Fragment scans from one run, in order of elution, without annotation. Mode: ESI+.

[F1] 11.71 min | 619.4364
331.9515:3 393.9708:8 413.9778:6 415.9770:3 455.9933:7 475.9973:11 477.9912:14 540.0019:33 541.0170:5 558.0180:11 616.5778:3 617.4453:21 619.4368:100

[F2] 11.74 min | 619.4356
331.9541:7 393.9707:9 395.9629:5 413.9738:5 415.9689:8 455.9880:10 457.9860:6 475.9939:12 477.9905:15 540.0057:37 558.0200:16 616.5695:13 617.4362:28 617.5885:6 619.4396:100

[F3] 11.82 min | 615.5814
615.5797:100

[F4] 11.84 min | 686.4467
158.9653:4 670.7825:7 671.1132:5 671.4555:6 683.1351:4 683.4489:6 683.7845:4 686.4500:100

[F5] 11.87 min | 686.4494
663.4360:4 670.7803:6 682.7851:5 683.1207:13 683.4358:9 683.7374:4 686.4517:100

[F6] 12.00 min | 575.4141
135.0003:4 371.1610:4 573.3956:4 573.4968:4 575.4100:100

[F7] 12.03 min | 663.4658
136.0614:5 661.4296:5 661.5380:13 663.4656:100

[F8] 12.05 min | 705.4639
216.9208:9 226.9474:7 690.4694:10 690.8121:8 705.4658:100

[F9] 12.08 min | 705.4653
226.9538:7 641.5151:14 690.1245:7 690.4556:7 690.7968:10 705.4641:100

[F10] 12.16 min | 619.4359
351.9537:3 393.9696:3 415.9710:3 455.9826:7 475.9946:4 477.9903:4 540.0058:31 558.0139:7 559.5117:4 560.5160:3 616.5835:8 617.4064:4 617.4625:6 617.5077:3 617.5844:3 619.4404:100

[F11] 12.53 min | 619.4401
158.9603:4 270.9886:3 331.9561:4 393.9717:4 455.9844:5 475.9914:5 477.9895:7 540.0088:17 558.0195:7 617.3867:4 617.4269:6 617.4617:6 617.5131:4 617.5743:4 619.4398:100

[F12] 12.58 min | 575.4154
135.0029:4 371.1674:4 573.3918:6 573.4990:4 573.5387:9 575.4142:100

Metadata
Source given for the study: food metagenome
MS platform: maXis
Sample: material: Turkey_NFS; extract: ethanol-water (19:1); method: C18 reverse phase UHPLC, ESI positive, Bruker maXis impact HD; setting: solid material, frozen
Data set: GFOP - Food - Beverage - Data set 1
MassIVE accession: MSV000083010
